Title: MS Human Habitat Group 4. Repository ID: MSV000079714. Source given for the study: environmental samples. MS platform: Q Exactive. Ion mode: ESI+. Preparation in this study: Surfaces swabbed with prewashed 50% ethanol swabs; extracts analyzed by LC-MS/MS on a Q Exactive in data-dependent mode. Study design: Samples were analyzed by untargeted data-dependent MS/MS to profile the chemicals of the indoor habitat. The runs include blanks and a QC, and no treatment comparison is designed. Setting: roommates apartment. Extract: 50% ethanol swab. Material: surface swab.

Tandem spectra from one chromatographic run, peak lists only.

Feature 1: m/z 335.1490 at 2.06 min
335.149:100 317.138:17 318.141:4 319.170:1 95.050:1 139.052:1 219.077:1 121.041:1 227.085:1 99.045:1 120.082:1 244.081:1 123.082:1 86.098:1 317.086:1 83.050:1 293.107:1

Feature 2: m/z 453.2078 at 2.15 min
453.209:100 123.044:2 435.220:2 139.041:1 412.262:1 165.057:1 181.052:1 86.098:1 167.072:1 184.075:1 303.089:1 99.045:1 137.061:1 394.220:1

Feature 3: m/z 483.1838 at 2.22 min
137.060:100 303.087:40

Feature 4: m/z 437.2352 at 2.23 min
437.235:100 139.052:2 137.061:2 84.082:2 139.040:1 151.041:1 86.098:1 95.050:1 420.211:1 123.046:1 85.029:1 135.081:1 109.102:1 97.030:1 181.053:1 307.120:1 127.076:1 421.189:1 107.050:1 121.041:1 99.045:1 109.066:1 280.167:1 167.071:1 152.043:1

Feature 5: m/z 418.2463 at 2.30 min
147.047:100 95.016:71 145.068:59 330.109:50 315.086:31 189.094:28 167.070:27 77.006:20 205.086:19 191.073:18 217.086:16 365.198:16 173.060:13 165.057:13 235.098:11 383.148:9 331.113:9 121.032:9 247.096:8 148.049:8 146.069:6 351.122:5 366.201:5 343.117:4 233.119:4 107.049:4 316.089:4 89.060:4 401.159:4 187.075:4 128.071:4 256.068:4 190.096:4 159.080:4 96.015:3 168.073:3

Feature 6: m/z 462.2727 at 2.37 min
147.047:100 95.016:54 145.068:26 191.073:26 77.006:16 165.058:12 189.094:11 121.032:9 148.048:8 409.224:7 235.099:4 137.059:4 96.015:3 192.075:3 146.070:2 89.060:2 149.043:2 410.226:2 117.091:2 119.016:2 190.096:2 233.120:1 279.126:1 113.027:1 181.050:1 103.021:1 78.005:1 166.059:1

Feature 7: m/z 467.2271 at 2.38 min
467.228:100 449.217:10 450.220:3 185.080:1 451.215:1

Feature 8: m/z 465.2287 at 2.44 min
465.230:100 449.226:3 165.057:2 181.050:2 419.225:2 295.155:2 123.044:2 296.157:2 89.060:1 425.180:1 151.041:1 153.129:1 95.051:1 86.098:1 179.073:1 109.066:1 137.061:1 139.051:1 93.071:1 87.045:1 133.088:1 407.176:1

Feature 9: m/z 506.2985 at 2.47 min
147.047:100 95.016:53 191.073:25 145.068:23 77.006:16 165.057:12 189.094:11 121.032:9 148.049:8 235.099:7 453.251:5 311.126:3 192.075:3 96.015:3 177.164:3 181.050:3 89.060:2 117.091:2 329.102:2 123.044:2 146.070:2 454.253:2 149.043:2 293.142:2 119.016:2 163.039:2 233.120:2 190.096:1 279.125:1 237.090:1 113.026:1 151.038:1 87.045:1 236.102:1 97.013:1 213.184:1

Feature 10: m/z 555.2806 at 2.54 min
555.280:100 537.269:7 181.049:6 538.273:2 177.091:1 151.039:1 137.060:1 219.101:1 233.081:1 167.070:1 193.086:1 539.281:1 182.056:1

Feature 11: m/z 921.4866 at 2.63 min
921.487:100 889.471:1 230.244:1

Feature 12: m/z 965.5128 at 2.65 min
965.513:100

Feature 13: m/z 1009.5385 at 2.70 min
1009.539:100 429.181:1

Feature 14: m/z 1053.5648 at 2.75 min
1053.564:100

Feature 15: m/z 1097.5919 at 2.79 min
1097.591:100 181.051:1

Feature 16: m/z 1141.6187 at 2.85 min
1141.617:100 181.051:1 89.061:1

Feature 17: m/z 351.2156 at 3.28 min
351.214:100 153.091:8 99.044:7 211.132:6 109.065:4 193.122:3 333.205:3 123.081:3 135.080:3 93.070:3 125.096:3 95.086:3 149.096:3 107.086:3 133.101:2 183.102:2 165.091:2 175.114:2 95.050:2 121.101:2 167.109:2 119.086:2 145.103:2 141.091:2 315.195:2 107.049:2 101.060:2 205.122:2 147.116:1 81.070:1 97.065:1 127.075:1 99.081:1 151.112:1 111.081:1 125.060:1

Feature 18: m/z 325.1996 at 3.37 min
76.040:100 99.044:84 95.086:83 107.086:82 147.117:80 325.204:80 81.070:79 93.070:73 123.081:66 121.101:64 109.065:63 125.096:60 165.127:55 119.086:53 215.179:51 97.065:51 289.179:50 240.159:50 105.070:50 109.101:49 133.101:49 135.080:49 111.081:46 151.112:46 127.112:45 135.117:44 99.081:43 95.050:41 137.060:40 83.050:40 149.096:40 233.190:40 209.154:38 137.096:38 155.106:38 159.117:38

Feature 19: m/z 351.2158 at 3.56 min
351.214:100 293.174:21 333.205:13 183.101:13 99.044:12 93.070:12 209.120:11 107.086:11 149.096:10 81.070:10 95.086:10 123.081:10 125.096:9 121.101:8 109.065:8 165.091:7 119.086:7 109.101:7 133.101:7 99.081:7 137.098:7 251.129:7 111.082:7 125.060:7 145.101:7 135.080:7 105.070:7 95.050:7 147.117:6 167.106:6 315.200:6 195.101:6 139.075:6 101.060:6 151.112:6 189.130:6

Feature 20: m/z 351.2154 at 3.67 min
351.214:100 99.044:28 333.205:19 125.096:19 183.102:17 135.081:14 107.086:14 101.060:14 123.081:14 93.070:14 293.174:14 209.120:13 149.096:13 109.066:13 81.070:12 121.101:12 165.091:12 125.060:11 147.117:11 95.086:11 109.101:11 145.101:11 119.086:11 189.127:11 111.081:10 315.201:10 97.065:10 167.107:9 133.101:9 153.093:8 195.104:8 159.117:8 95.050:8 163.112:8 265.090:8 99.081:7

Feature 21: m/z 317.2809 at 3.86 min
256.227:100 257.230:21 238.216:19 317.280:16 239.219:4 205.086:4 100.076:4 98.060:4 81.070:3 95.086:3 242.175:2 109.101:2 85.065:2 83.086:2 258.233:2 93.070:1 97.101:1 105.070:1 107.086:1

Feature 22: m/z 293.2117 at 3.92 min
293.216:100 151.112:91 81.070:84 95.086:84 93.070:83 107.086:82 275.205:80 105.070:62 123.080:62 125.096:61 121.101:60 133.101:59 109.101:59 119.086:59 99.044:55 149.096:55 147.117:53 99.081:51 91.055:48 109.065:48 131.085:47 137.096:46 145.101:44 206.153:44 127.113:43 135.080:43 95.050:42 277.220:41 147.046:41 111.081:41 159.117:38 135.117:37 117.070:37 233.133:37 79.055:35 97.065:34

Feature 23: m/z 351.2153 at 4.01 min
351.214:100 95.086:19 81.070:16 107.087:15 123.080:14 99.045:14 93.070:13 125.098:11 133.103:10 121.101:9 333.212:9 109.066:9 119.087:9 149.096:9 85.066:9 135.082:9 139.052:9 111.081:9 97.065:8 95.050:8 147.117:8 105.071:7 123.117:7 109.102:7 163.114:7 202.108:7 151.114:7 145.103:7 135.119:7 99.082:6 121.066:6 183.102:6 137.096:6 91.055:6 165.091:6 153.093:6

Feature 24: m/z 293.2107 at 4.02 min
95.086:100 107.086:89 99.044:83 81.070:81 123.080:80 93.070:74 149.096:71 121.101:69 151.112:68 109.101:67 119.086:66 99.081:63 125.096:60 133.101:59 147.117:59 135.118:58 275.205:58 105.070:57 109.066:55 277.221:51 159.119:51 111.081:48 135.080:47 95.050:47 127.112:45 145.101:43 137.096:42 131.086:42 79.055:41 277.184:38 123.118:37 163.111:37 97.065:35 127.075:35 85.066:34 275.168:34

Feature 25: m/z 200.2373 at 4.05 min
200.237:100 184.206:1

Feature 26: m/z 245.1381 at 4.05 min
245.142:100 125.096:84 189.112:70 97.102:68 83.086:28 107.086:20 124.087:18 171.102:15 227.127:13 81.070:12 79.055:9 93.071:9 109.101:9 135.080:9 153.091:8 126.099:8 190.118:8 183.174:7 115.076:7 95.087:7 184.172:6 154.123:6 121.101:6 143.107:6 98.106:5 97.066:4 226.183:4 83.050:4 135.118:4 187.150:4 102.093:4 105.071:4 159.119:4 119.087:4 133.102:3 91.056:3

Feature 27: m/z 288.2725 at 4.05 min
226.216:100 227.219:46 242.238:9 288.271:7 228.222:5 169.158:3 241.235:3 95.086:2 101.060:2 243.241:2

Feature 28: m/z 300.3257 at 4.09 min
240.232:100 241.235:12 183.174:2

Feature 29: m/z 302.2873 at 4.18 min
240.232:100 241.235:53 302.287:6 242.238:6 183.174:2 95.086:1

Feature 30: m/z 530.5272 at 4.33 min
240.232:100 301.284:46 241.235:19 302.288:10 230.248:4 125.096:1 81.070:1

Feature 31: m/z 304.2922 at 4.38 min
242.238:100 241.235:32 243.241:16 240.232:14 304.293:4 185.181:1 184.178:1 95.086:1

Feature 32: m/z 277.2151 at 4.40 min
131.049:100 132.057:54 93.070:50 95.086:46 81.070:42 107.086:41 91.055:39 107.049:38 237.090:37 121.101:36 105.070:33 119.086:32 135.117:31 177.091:30 117.070:30 109.101:30 149.132:26 133.101:24 233.132:22 147.117:21 149.023:20 79.055:19 125.096:18 133.065:18 145.101:17 99.081:17 225.091:17 165.070:17 259.205:17 163.112:16 161.132:16 109.065:16 123.117:15 123.081:15 83.086:14 135.080:14

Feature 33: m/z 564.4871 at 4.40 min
240.232:100 301.284:47 241.235:15 302.287:8 371.148:5 125.096:3 89.059:3 133.086:2 177.054:2 167.070:2 107.086:2 95.085:2 93.069:2 189.091:1 97.101:1 228.232:1 189.111:1 81.069:1 227.127:1 87.043:1 109.101:1 83.085:1 95.049:1 372.152:1 149.060:1 137.059:1

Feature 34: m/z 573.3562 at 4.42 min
271.274:100 240.232:92 272.277:21 241.235:15 254.247:13 303.086:4 125.096:4 89.060:4 151.039:4 301.284:4 95.086:3 255.251:2 227.127:2 107.086:2 143.106:2 81.070:2 123.080:2 189.112:2 109.102:2 97.102:2 95.049:2 109.065:1 83.086:1 133.086:1 93.070:1 123.044:1 99.044:1 149.096:1 121.101:1 85.065:1 111.081:1 105.070:1 79.055:1 273.280:1 133.101:1 119.086:1

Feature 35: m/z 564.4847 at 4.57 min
240.232:100 301.284:47 241.235:15 302.287:9 89.060:5 125.098:3 133.086:3 228.232:3 107.086:2 93.070:2 81.071:2 95.086:2 87.044:2 109.101:2 99.044:2 95.049:2 85.065:1 109.065:1 121.101:1 105.071:1 249.114:1 227.131:1 177.114:1 123.044:1 123.082:1 264.213:1 102.069:1 111.082:1 135.082:1 242.243:1 145.103:1 266.211:1 133.103:1

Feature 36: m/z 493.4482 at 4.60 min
230.248:100 264.208:37 228.232:22 231.251:16 266.205:8 265.212:7 229.235:4 125.096:2 212.237:2 93.070:2 81.070:2 228.265:2 95.086:2 107.086:2 121.101:2 109.101:2 99.044:1 123.080:1 97.102:1 83.086:1 109.065:1 89.060:1 133.101:1 119.086:1 85.065:1 149.096:1 151.112:1 163.111:1 127.112:1 135.081:1 95.049:1

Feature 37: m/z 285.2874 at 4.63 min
240.232:100 285.290:58 241.235:21 254.247:3 95.086:3 183.174:2 109.101:2 86.097:2 255.251:2 81.070:1 83.086:1 242.238:1 86.061:1

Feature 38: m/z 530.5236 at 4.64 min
240.232:100 301.284:44 241.235:18 302.287:10 230.247:4 95.086:2 125.096:1 227.127:1 81.070:1 109.101:1

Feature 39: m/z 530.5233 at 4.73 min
240.232:100 301.284:45 241.235:18 302.287:9 230.247:4 125.096:1 95.086:1 231.251:1 109.101:1 107.086:1

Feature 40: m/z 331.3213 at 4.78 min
269.266:100 270.269:22 268.263:16 331.322:4 271.272:2 212.209:1
